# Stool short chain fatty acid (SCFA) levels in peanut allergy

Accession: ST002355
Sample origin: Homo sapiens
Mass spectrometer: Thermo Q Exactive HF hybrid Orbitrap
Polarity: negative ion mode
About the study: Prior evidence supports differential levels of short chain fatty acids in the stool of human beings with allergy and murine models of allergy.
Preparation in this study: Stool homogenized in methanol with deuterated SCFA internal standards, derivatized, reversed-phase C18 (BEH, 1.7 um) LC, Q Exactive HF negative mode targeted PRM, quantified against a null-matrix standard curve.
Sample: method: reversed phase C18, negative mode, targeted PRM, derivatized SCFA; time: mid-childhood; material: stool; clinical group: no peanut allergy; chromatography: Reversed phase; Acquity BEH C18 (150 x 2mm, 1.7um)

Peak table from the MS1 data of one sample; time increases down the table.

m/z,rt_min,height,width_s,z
399.9206,9.37,1.1e4,11,-
417.9259,9.37,7.2e3,10,-
191.9311,9.37,5.8e3,5,-
352.8728,9.37,5.4e3,5,-
311.8524,9.37,4.9e3,3,-
355.8622,9.37,4.9e3,3,-
380.9236,9.37,4.7e3,6,-
197.0757,9.38,2.2e4,14,-
217.8655,9.38,1.9e4,11,-
201.9322,9.38,7.0e3,10,-
268.8689,9.38,6.3e3,11,-
290.9497,9.38,4.8e3,5,-
355.8938,9.38,4.7e3,2,-
460.8580,9.38,4.6e3,4,-
198.9224,9.38,4.6e3,5,-
196.9409,9.38,9.4e3,11,-
342.2139,9.39,6.7e3,4,-
388.8744,9.39,6.1e3,9,-
209.9213,9.39,5.5e3,11,-
363.8764,9.39,5.0e3,7,-
210.9298,9.39,4.9e3,2,-
294.9856,9.39,1.0e4,12,-
339.8852,9.39,9.0e3,11,-
300.9198,9.39,5.5e3,3,-
435.0447,9.39,5.1e3,2,-
215.0098,9.40,2.2e4,2,-
302.8997,9.40,1.9e4,12,-
332.0776,9.40,1.9e4,3,-
174.9152,9.40,1.8e4,2,-
255.9512,9.40,1.3e4,11,-
467.0554,9.40,1.3e4,2,-
324.8828,9.40,1.1e4,11,-
477.0116,9.40,1.0e4,3,-
241.8827,9.40,1.0e4,12,-
329.8390,9.40,8.9e3,10,-
476.0030,9.40,8.9e3,2,-
199.8988,9.40,8.8e3,6,-
267.8484,9.40,7.4e3,10,-
264.9097,9.40,6.8e3,10,-
430.9768,9.40,6.1e3,2,-
239.0151,9.40,5.6e3,8,-
411.0068,9.40,5.1e3,2,-
261.9201,9.40,4.8e3,6,-
174.9974,9.40,1.8e4,1,-
428.9791,9.40,6.2e3,2,-
159.9385,9.40,5.1e3,7,-
461.0388,9.41,6.3e3,2,-
287.9133,9.41,5.9e3,3,-
364.8785,9.41,5.7e3,6,-
324.9433,9.41,5.1e3,4,-
466.8750,9.41,4.9e3,6,-
177.9517,9.41,4.7e3,6,-
301.9187,9.41,2.3e4,12,-
334.1415,9.41,6.0e3,3,-
295.8822,9.41,5.6e3,9,-
453.9274,9.41,5.6e3,6,-
370.0575,9.41,5.3e3,3,-
449.0166,9.41,5.0e3,2,-
345.9023,9.42,2.0e4,13,-
166.9073,9.42,4.9e3,4,-
199.8993,9.42,9.0e3,5,-
242.8754,9.43,8.5e3,8,-
165.9301,9.43,4.6e3,4,-
253.9554,9.44,2.0e4,13,-
277.1847,9.44,1.9e4,13,-
247.9240,9.44,1.6e4,12,-
390.8752,9.44,1.3e4,12,-
300.0995,9.44,1.0e4,3,-
152.9247,9.44,7.1e3,11,-
317.8928,9.44,6.1e3,5,-
495.0893,9.45,2.6e4,3,-
174.9964,9.45,2.1e4,5,-
459.1281,9.45,1.9e4,4,1
463.0786,9.45,1.3e4,3,-
305.9181,9.45,1.1e4,12,-
393.1727,9.45,1.1e4,12,-
312.1726,9.45,5.8e3,7,-
316.8879,9.45,5.5e3,10,-
207.9843,9.45,5.1e3,10,-
415.1382,9.45,1.9e4,3,-
215.1288,9.45,1.0e4,12,-
201.1130,9.45,8.4e3,10,-
212.0199,9.45,6.4e3,9,-
265.9110,9.45,6.0e3,10,-
367.9072,9.46,9.9e3,11,-
488.8296,9.46,9.9e3,12,-
166.9260,9.46,7.5e3,11,-
193.9264,9.46,6.5e3,11,-
275.9066,9.46,5.5e3,10,-
460.8577,9.46,4.9e3,1,-
290.8739,9.46,4.7e3,5,-
191.9316,9.46,4.7e3,3,-
227.1291,9.47,1.5e4,2,-
309.8570,9.47,1.1e4,11,-
173.1179,9.47,8.2e3,8,-
222.9837,9.47,5.5e3,11,-
168.9197,9.47,4.7e3,6,-
373.9058,9.47,8.8e3,11,-
194.9884,9.47,7.6e3,11,-
297.9013,9.48,2.1e4,13,-
339.9124,9.48,1.2e4,3,-
201.9059,9.48,8.5e3,11,-
172.9820,9.48,7.2e3,11,-
177.9517,9.48,5.1e3,3,-
190.9469,9.48,1.6e4,12,-
226.9181,9.48,1.6e4,12,-
282.9369,9.48,1.5e4,12,-
269.0859,9.48,1.3e4,4,-
314.9246,9.48,1.0e4,2,-
180.9299,9.48,1.0e4,3,-
488.8952,9.48,9.6e3,11,-
164.0460,9.48,7.4e3,11,-
238.1443,9.50,2.4e4,5,-
365.9853,9.50,2.0e4,6,-
188.9329,9.50,1.5e4,3,-
222.0885,9.51,2.3e4,6,-
277.1792,9.52,2.0e4,3,-
346.0428,9.52,1.9e4,3,-
199.9360,9.52,1.7e4,3,-
450.0383,9.53,2.4e4,4,-
277.1845,9.54,2.1e4,2,-
286.9703,9.54,2.0e4,5,-
154.9954,9.54,1.9e4,8,-
174.9145,9.54,2.4e4,9,-
186.9291,9.54,1.9e4,1,-
340.0093,9.55,1.4e4,2,-
342.0520,9.56,1.4e4,1,-
222.9617,9.56,1.2e4,2,-
266.9244,9.57,1.3e4,29,-
429.1535,9.57,7.7e3,2,-
178.8149,9.57,1.6e4,6,-
397.2215,9.57,8.6e3,1,-
162.8928,9.57,7.9e3,3,-
166.9073,9.57,5.2e3,2,-
180.9231,9.57,1.7e4,6,-
317.8928,9.57,6.6e3,45,-
246.9654,9.58,1.2e4,21,-
210.9370,9.58,7.0e3,39,-
322.9048,9.58,6.8e3,61,-
363.8895,9.58,5.9e3,4,-
284.9325,9.58,5.3e3,2,-
226.9003,9.58,5.2e3,1,-
344.9797,9.58,6.1e3,34,-
308.1568,9.59,1.0e4,7,-
300.9197,9.59,6.2e3,19,-
453.9274,9.59,5.6e3,25,-
248.8916,9.59,5.0e3,6,-
199.8993,9.59,1.1e4,4,-
227.1289,9.59,1.1e4,4,-
339.9111,9.59,6.9e3,3,-
172.9821,9.59,5.3e3,15,-
156.8946,9.59,5.2e3,8,-
214.0186,9.59,5.0e3,5,-
336.1764,9.60,5.5e3,2,-
388.8799,9.60,4.9e3,2,-
165.9300,9.60,4.8e3,2,-
207.8774,9.60,4.7e3,4,-
199.0021,9.60,4.6e3,2,-
389.8925,9.60,6.4e3,69,-
276.9227,9.60,5.7e3,4,-
157.0863,9.60,4.9e3,35,-
256.9375,9.60,4.6e3,6,-
239.0589,9.61,8.3e3,4,-
410.8132,9.61,5.0e3,4,-
433.8376,9.61,4.6e3,12,-
274.8862,9.61,5.8e3,16,-
290.8740,9.61,5.8e3,16,-
287.9132,9.62,5.4e3,7,-
415.8675,9.62,5.0e3,28,-
289.8908,9.62,4.8e3,3,-
295.8822,9.62,4.8e3,6,-
226.9006,9.62,4.8e3,6,-
249.0306,9.62,4.6e3,14,-
174.9965,9.63,2.0e4,13,-
190.9469,9.63,1.6e4,23,-
171.9802,9.63,1.0e4,3,-
181.0157,9.63,9.8e3,8,-
348.8599,9.63,5.3e3,11,-
339.9108,9.63,6.5e3,7,-
202.9608,9.63,5.7e3,27,-
316.8879,9.63,5.4e3,23,-
254.9213,9.63,5.4e3,6,-
232.9982,9.64,5.3e3,23,-
249.9052,9.64,5.1e3,26,-
345.8648,9.64,5.3e3,15,-
196.9436,9.65,5.4e3,9,-
196.0248,9.65,4.8e3,3,-
272.9547,9.65,4.7e3,9,-
318.0624,9.65,9.4e3,4,-
466.8749,9.65,4.6e3,2,-
235.8635,9.65,8.9e3,5,-
364.8787,9.65,5.4e3,3,-
239.0150,9.65,4.6e3,2,-
275.9066,9.66,5.0e3,8,-
191.1074,9.66,4.7e3,5,-
438.2799,9.66,1.5e4,11,-
185.0815,9.66,5.9e3,13,-
360.9750,9.67,5.8e3,28,-
272.9447,9.67,5.8e3,69,-
166.9261,9.67,6.7e3,51,-
